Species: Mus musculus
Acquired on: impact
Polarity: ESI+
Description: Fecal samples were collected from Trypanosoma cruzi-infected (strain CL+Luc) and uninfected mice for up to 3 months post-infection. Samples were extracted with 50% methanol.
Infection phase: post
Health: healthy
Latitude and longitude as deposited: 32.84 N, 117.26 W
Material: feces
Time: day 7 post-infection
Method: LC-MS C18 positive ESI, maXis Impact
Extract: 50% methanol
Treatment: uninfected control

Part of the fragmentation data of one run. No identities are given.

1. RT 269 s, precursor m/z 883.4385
#Ion m/z,rel. int. %
137.0635,5.1
250.1467,8.0
315.1369,12.4
323.0938,73.4
324.0968,15.2
422.1618,14.4
439.1881,50.0
440.1916,13.8
493.1981,9.0
589.2554,20.2
590.2598,7.3
617.2505,100.0
618.2538,40.1
619.2569,7.7

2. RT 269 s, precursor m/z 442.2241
#Ion m/z,rel. int. %
137.0634,100.0
138.0662,8.9
177.0583,11.2
179.0755,10.6
201.0596,15.9
250.1475,43.8
256.0628,7.3
267.1724,16.9
291.0673,12.3
323.0950,68.9
324.0980,17.5
353.2506,10.2
422.1655,15.3
439.1850,16.0

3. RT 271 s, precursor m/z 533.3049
#Ion m/z,rel. int. %
85.0327,20.6
126.0252,61.2
144.1052,18.9
145.1059,12.9
147.1173,13.1
211.1491,12.4
229.1618,13.8
247.1718,43.0
337.2562,10.9
407.2944,20.8
408.2767,100.0
409.2799,27.6
483.3586,22.3
501.3727,14.3

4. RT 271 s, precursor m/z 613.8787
#Ion m/z,rel. int. %
86.1011,10.1
175.1209,11.5
181.0601,9.4
217.0844,53.1
232.1427,14.6
245.0796,100.0
246.0826,11.9
316.1160,84.1
317.1196,13.2
341.2230,12.4
345.2260,12.3
429.2002,17.5
458.3115,17.6
571.3915,19.6

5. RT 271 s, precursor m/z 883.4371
#Ion m/z,rel. int. %
137.0638,8.6
250.1467,8.9
298.1103,13.6
315.1356,26.6
323.0934,47.1
324.0961,9.5
345.1470,7.9
422.1621,20.9
439.1878,63.3
440.1906,13.0
493.1996,15.5
589.2559,16.5
617.2498,100.0
618.2518,40.0

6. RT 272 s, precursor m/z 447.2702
#Ion m/z,rel. int. %
110.0758,3.8
124.0782,6.2
133.1058,3.8
137.0623,4.7
140.1105,8.2
145.1039,4.1
159.1208,3.5
161.1352,3.3
253.1974,7.5
271.2066,4.1
287.2030,3.4
375.2374,100.0
376.2425,20.2
397.3068,3.1

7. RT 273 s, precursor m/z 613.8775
#Ion m/z,rel. int. %
137.0644,27.1
167.0742,12.9
180.1045,15.1
181.0521,16.5
204.0909,13.8
217.0860,40.5
225.0793,20.2
245.0792,68.3
316.1168,55.3
329.0690,20.4
331.0839,100.0
332.0853,15.0
429.1997,13.9
462.2684,19.8

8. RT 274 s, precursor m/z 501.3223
#Ion m/z,rel. int. %
86.1009,11.6
98.1008,28.4
116.0741,16.2
132.0851,11.4
134.1002,15.6
135.1053,3.3
217.1734,53.8
218.1770,9.8
229.1591,7.6
245.1679,100.0
246.1710,26.2
273.1619,56.0
274.1657,9.7
345.1470,4.3

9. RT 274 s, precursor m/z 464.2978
#Ion m/z,rel. int. %
119.0898,22.9
121.1047,31.2
126.0258,51.4
133.1049,29.8
147.1190,21.4
159.1194,22.7
160.0833,24.5
169.1371,28.9
181.1356,46.4
201.1678,32.4
215.1812,34.1
225.1637,100.0
271.2069,20.9
331.2054,29.7

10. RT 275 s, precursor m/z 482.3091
#Ion m/z,rel. int. %
110.0757,54.0
126.0257,88.9
149.1363,30.2
156.0794,56.4
175.1517,32.1
201.1676,55.3
208.0665,36.6
215.1833,56.0
331.1675,36.2
339.2695,43.2
358.1541,75.0
359.1607,100.0
464.2845,82.7
465.2896,32.1

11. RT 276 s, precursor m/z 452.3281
#Ion m/z,rel. int. %
110.0752,100.0
145.1053,28.7
147.1207,16.3
156.0805,93.1
159.1207,26.9
173.1345,16.2
177.0574,22.4
213.1657,26.5
253.1970,22.6
379.2996,19.5
397.3144,45.6
406.3091,70.9
407.3099,19.4
415.3229,29.2

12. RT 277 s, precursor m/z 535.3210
#Ion m/z,rel. int. %
85.0331,13.0
121.1049,9.2
126.0257,38.4
137.1007,8.6
144.1059,13.1
213.1664,7.5
231.1780,7.3
249.1877,33.5
250.1909,8.8
351.2189,9.4
374.2002,8.0
409.3079,17.6
410.2922,100.0
411.2964,24.7

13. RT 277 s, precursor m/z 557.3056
#Ion m/z,rel. int. %
126.0255,42.7
137.0627,18.3
144.1062,29.3
148.0070,82.0
192.1056,100.0
305.1878,34.2
333.1849,19.2
373.2010,28.9
431.2927,18.4
432.2757,79.2
433.2767,29.1
498.2126,35.5
554.2479,94.0
555.2502,37.4

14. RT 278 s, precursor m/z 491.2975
#Ion m/z,rel. int. %
123.0845,4.9
133.1061,5.2
145.1060,6.1
149.0998,14.9
245.1568,6.1
287.1653,5.3
304.1979,5.0
367.1310,23.7
368.1387,7.7
419.2637,100.0
420.2653,29.3
421.2676,6.4
433.2778,5.9
489.3554,5.0

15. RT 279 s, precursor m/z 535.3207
#Ion m/z,rel. int. %
85.0326,15.8
121.1053,12.5
126.0256,45.7
137.1004,9.2
144.1053,18.1
213.1673,8.5
231.1774,9.5
249.1879,41.8
250.1920,8.6
374.2016,9.4
409.3084,19.1
410.2925,100.0
411.2959,27.0
463.2893,12.4

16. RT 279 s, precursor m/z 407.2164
#Ion m/z,rel. int. %
84.0857,37.6
95.0907,23.3
123.0843,100.0
124.0878,11.6
129.1061,40.2
130.0900,14.5
147.1167,14.3
171.0868,52.6
189.1267,48.4
206.1572,11.2
219.0898,43.5
254.1601,43.8
317.1936,13.4
359.2017,12.2

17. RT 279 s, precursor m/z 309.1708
#Ion m/z,rel. int. %
86.1017,2.5
91.0565,2.6
93.0757,2.7
107.0524,11.6
107.0873,2.3
110.0738,2.3
119.0897,2.6
133.1030,3.1
135.1188,3.6
143.0784,3.7
144.0843,100.0
145.0875,11.3
149.1363,3.8
162.1139,3.3

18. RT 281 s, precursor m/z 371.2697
#Ion m/z,rel. int. %
105.0737,34.8
107.0889,39.3
119.0882,40.3
133.1049,35.8
135.1208,37.3
145.1040,71.8
147.1213,47.9
157.1033,33.0
159.1199,60.7
259.1723,38.3
261.1860,42.4
335.2378,35.9
353.2498,100.0
355.2628,51.6

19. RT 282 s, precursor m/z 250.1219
#Ion m/z,rel. int. %
107.0406,1.3
109.0547,2.1
134.0500,40.9
135.0502,1.2
140.0285,1.7
150.0032,2.5
152.0615,3.9
165.0266,14.2
167.0290,4.4
182.0532,100.0
183.0553,7.3
184.0490,2.6
194.0535,4.0

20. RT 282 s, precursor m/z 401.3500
#Ion m/z,rel. int. %
72.0854,20.5
95.0896,13.3
121.1046,8.6
231.2152,8.9
242.1780,20.2
259.2066,10.1
267.2333,13.5
348.2923,45.4
349.2932,9.2
365.3182,26.9
366.3031,100.0
367.3062,29.3
383.3291,73.5
384.3217,38.7

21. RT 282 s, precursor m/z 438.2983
#Ion m/z,rel. int. %
85.0333,52.8
123.0486,100.0
137.0650,19.9
144.1061,14.7
145.1072,11.9
147.1202,11.3
163.0803,18.7
179.0381,51.1
180.0372,9.1
235.1019,14.6
249.1871,28.3
277.1824,85.6
278.1860,26.4
379.2146,18.8

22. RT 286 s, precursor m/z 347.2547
#Ion m/z,rel. int. %
81.0741,14.2
93.0753,14.2
95.0901,23.2
107.0898,13.1
109.1057,17.5
121.1050,29.0
133.1049,20.6
145.1050,16.4
147.1209,20.1
149.0994,17.3
247.2080,15.3
265.2205,20.4
275.2030,47.0
293.2144,100.0

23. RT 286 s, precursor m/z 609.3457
#Ion m/z,rel. int. %
118.0900,7.9
124.0802,6.6
164.0771,4.1
180.1052,100.0
181.1073,12.1
182.0850,8.3
287.1409,7.4
301.1568,3.8
303.1725,47.8
304.1778,7.9
482.2347,3.7
484.2451,17.7
485.2566,3.6
569.2456,4.4

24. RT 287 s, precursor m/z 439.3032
#Ion m/z,rel. int. %
85.0331,36.5
103.0790,20.0
123.0476,57.2
131.0744,100.0
132.0787,8.4
137.0624,12.9
231.1161,8.9
249.1897,16.3
277.1830,64.7
278.1846,10.2
379.2139,11.9
382.3206,11.0
419.2424,9.4
437.2498,9.1

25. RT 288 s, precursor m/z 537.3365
#Ion m/z,rel. int. %
85.0335,18.5
126.0257,39.3
144.1059,13.0
223.2091,7.7
268.2305,5.9
287.2249,26.6
288.2282,5.4
325.2401,12.2
353.2345,5.8
358.2072,14.6
376.2175,9.4
411.3250,16.5
412.3083,100.0
413.3108,28.0

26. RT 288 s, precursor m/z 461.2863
#Ion m/z,rel. int. %
331.2111,2.3
389.2532,100.0
390.2567,22.1
391.2581,2.8

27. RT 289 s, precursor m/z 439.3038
#Ion m/z,rel. int. %
85.0335,6.0
103.0798,22.1
107.0917,5.6
117.0953,6.4
123.0494,7.0
131.0742,100.0
132.0771,7.5
137.0635,7.6
144.0480,9.5
254.2016,9.5
277.1843,5.7
282.2317,5.3
382.3229,15.9
400.3322,8.0

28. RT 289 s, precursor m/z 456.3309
#Ion m/z,rel. int. %
59.0558,3.4
103.0794,20.5
110.0760,2.0
117.0948,4.9
121.1047,2.4
131.0740,100.0
132.0784,8.0
145.1047,2.1
149.1005,2.9
156.0805,2.8
175.1372,5.1
189.1146,3.4
389.2532,85.2
454.3288,6.6

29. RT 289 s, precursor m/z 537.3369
#Ion m/z,rel. int. %
85.0342,20.4
126.0258,62.0
138.0937,13.6
144.1061,14.4
251.1795,25.5
283.1645,13.5
287.2245,31.4
325.2388,15.7
358.2094,22.2
382.3205,18.3
400.3312,15.9
411.3241,25.3
412.3093,100.0
413.3127,33.2

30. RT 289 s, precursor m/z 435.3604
#Ion m/z,rel. int. %
103.0798,26.8
107.0896,26.4
109.1056,24.2
121.1047,27.0
131.0743,77.6
145.1057,32.2
147.1212,24.3
159.1202,34.2
213.1659,27.3
253.1978,48.6
281.2292,43.5
381.3167,100.0
382.3202,32.6
399.3273,54.4
